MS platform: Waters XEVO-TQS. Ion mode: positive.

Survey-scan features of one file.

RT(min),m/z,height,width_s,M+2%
9.50,236.075,2.7e7,8,-
9.50,233.770,2.4e7,10,-
9.50,236.203,2.2e7,8,-
9.50,237.932,6.5e6,8,-
9.50,177.996,6.1e6,12,-
9.50,237.804,5.5e6,10,-
9.50,238.188,5.4e6,10,-
9.50,224.229,5.4e6,12,-
9.50,237.548,5.1e6,10,-
9.50,237.484,4.8e6,8,-
9.50,178.252,4.8e6,8,-
9.50,238.252,3.8e6,8,-
9.50,237.420,3.4e6,12,-
9.50,234.859,3.0e6,14,-
9.53,222.052,5.6e6,16,-
9.53,222.244,5.2e6,22,-
9.53,222.436,2.9e6,20,-
9.53,194.837,2.6e6,12,-
9.57,129.007,3.1e6,8,-
9.60,223.909,5.2e6,24,-
9.60,87.572,3.1e6,18,-
9.60,87.636,2.7e6,12,-
9.60,114.341,2.2e6,24,-
9.60,128.558,2.2e6,24,-
9.64,128.110,5.8e6,10,-
9.64,223.012,2.9e6,12,-
9.64,293.192,2.1e6,12,-
9.67,131.248,2.4e7,20,-
9.67,131.376,1.4e7,18,-
9.67,128.302,5.2e6,8,-
9.67,153.021,3.2e6,12,-
9.70,111.075,7.9e6,24,-
9.70,110.947,7.5e6,22,-
9.70,110.755,5.7e6,24,-
9.70,110.627,5.4e6,22,-
9.70,110.563,3.7e6,20,-
9.70,151.036,3.1e6,18,-
9.70,150.652,2.5e6,16,-
9.70,96.858,2.4e6,14,-
9.70,96.794,2.3e6,14,-
